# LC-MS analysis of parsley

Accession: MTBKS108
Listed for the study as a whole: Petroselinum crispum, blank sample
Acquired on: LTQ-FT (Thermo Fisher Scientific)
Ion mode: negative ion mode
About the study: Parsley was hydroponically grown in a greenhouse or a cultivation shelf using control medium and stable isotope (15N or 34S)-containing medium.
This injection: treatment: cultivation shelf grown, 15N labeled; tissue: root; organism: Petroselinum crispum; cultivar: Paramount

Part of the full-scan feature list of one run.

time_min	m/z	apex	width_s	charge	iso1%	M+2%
10.94	716.5642	4.1e4	11	-	-	-
10.94	558.7110	3.8e4	20	-	-	-
10.94	406.7623	3.7e4	13	-	-	-
10.94	664.6024	3.7e4	18	-	-	-
10.94	354.8004	3.7e4	20	-	-	-
10.94	628.6444	3.6e4	13	-	-	-
10.94	648.6283	3.6e4	20	-	-	-
10.94	564.6675	3.2e4	22	-	-	-
10.94	596.6669	3.2e4	20	-	-	-
10.94	232.8835	2.7e4	11	-	-	-
10.94	702.5868	2.7e4	19	-	-	-
10.94	634.6226	2.3e4	15	-	-	-
10.94	808.5018	2.1e4	18	-	-	-
10.94	698.5992	2.0e4	13	-	-	-
10.94	680.6051	2.0e4	22	-	-	-
10.94	718.5605	2.0e4	9	-	-	-
10.94	602.6229	1.9e4	22	-	-	-
10.94	576.6832	1.8e4	18	-	-	-
10.94	528.6798	1.7e4	13	-	-	-
10.94	724.5698	1.6e4	19	-	-	-
10.94	612.6704	1.6e4	19	-	-	-
10.94	614.6387	1.6e4	17	-	-	-
10.94	658.6461	1.6e4	15	-	-	-
10.94	732.5871	1.5e4	13	-	-	-
10.94	800.5262	1.4e4	15	-	-	-
10.94	650.6238	1.4e4	20	-	-	-
10.94	318.8425	1.4e4	24	-	-	-
10.94	1108.2462	1.4e4	15	-	-	-
10.94	704.5545	1.4e4	13	-	-	-
10.94	512.7055	1.3e4	20	-	-	-
10.94	686.6122	1.3e4	13	-	-	-
10.94	454.7660	1.3e4	24	-	-	-
10.94	928.4517	1.2e4	15	-	-	-
10.94	832.4294	1.1e4	13	-	-	-
10.94	802.5238	1.1e4	13	-	-	-
10.98	696.6014	3.4e4	18	-	-	-
10.98	522.7233	3.0e4	18	-	-	-
10.98	552.7437	2.1e4	26	-	-	-
10.98	786.5198	1.9e4	15	-	-	-
10.98	770.5459	1.7e4	15	-	-	-
10.98	960.4507	1.7e4	15	-	-	-
10.98	822.5068	1.6e4	18	-	-	-
10.98	345.4732	1.4e4	22	-	-	-
10.98	976.4248	1.4e4	18	-	-	-
10.98	772.5424	1.2e4	13	-	-	-
10.98	440.7601	1.2e4	20	-	-	-
10.98	872.5290	1.2e4	15	-	-	-
10.98	406.8141	1.2e4	20	-	-	-
10.98	794.5249	1.2e4	18	-	-	-
10.98	830.4312	1.1e4	18	-	-	-
10.98	368.5045	1.1e4	26	-	-	-
11.02	264.8828	5.4e4	22	-	-	-
11.02	644.6402	5.2e4	9	-	-	-
11.02	560.6788	5.1e4	20	-	-	-
11.02	628.6664	3.9e4	22	-	-	-
11.02	612.6924	3.9e4	9	-	-	-
11.02	544.7051	3.7e4	22	-	-	-
11.02	348.8440	3.6e4	21	-	-	-
11.02	646.6371	3.1e4	11	-	-	-
11.02	718.5838	2.9e4	20	-	-	-
11.02	886.5050	2.7e4	9	-	-	-
11.02	730.5990	2.7e4	11	-	-	-
11.02	528.7312	2.6e4	24	-	-	-
11.02	562.6768	2.6e4	18	-	-	-
11.02	804.5434	2.4e4	18	-	-	-
11.02	630.6634	2.2e4	18	-	-	-
11.02	870.5328	2.1e4	15	-	-	-
11.02	780.6157	1.9e4	11	-	-	-
11.02	714.6241	1.6e4	23	-	-	-
11.02	476.7174	1.6e4	18	-	-	-
11.02	546.7031	1.2e4	18	-	-	-
11.05	622.7098	6.8e4	8	-	-	-
11.05	706.6703	6.6e4	13	-	-	-
11.05	470.7612	6.5e4	10	-	-	-
11.05	538.7486	5.7e4	10	-	-	-
11.05	386.7998	5.3e4	13	-	-	-
11.05	874.5940	5.0e4	10	-	-	-
11.05	712.6267	4.0e4	9	-	-	-
11.05	606.7362	3.9e4	10	-	-	-
11.05	454.7873	3.5e4	11	-	-	-
11.05	958.5596	3.4e4	21	-	-	-
11.05	876.5961	3.4e4	21	-	-	-
11.05	556.7204	3.1e4	12	-	-	-
11.05	880.5510	3.1e4	11	-	-	-
11.05	728.6009	3.1e4	11	-	-	-
11.05	624.7072	3.0e4	8	-	-	-
11.05	472.7595	2.7e4	6	-	-	-
11.05	796.5887	2.6e4	17	-	-	-
11.05	370.8260	2.6e4	13	-	-	-
11.05	882.5473	2.6e4	8	-	-	-
11.05	522.7750	2.5e4	15	-	-	-
11.05	898.5222	2.5e4	8	-	-	-
11.05	812.5631	2.5e4	11	-	-	-
11.05	302.8384	2.4e4	23	-	-	-
11.05	864.5771	2.2e4	6	-	-	-
11.05	692.6948	2.2e4	6	-	-	-
11.05	758.6845	2.1e4	15	-	-	-
11.05	674.7226	1.9e4	8	-	-	-
11.05	860.6178	1.9e4	10	-	-	-
11.05	776.6570	1.8e4	15	-	-	-
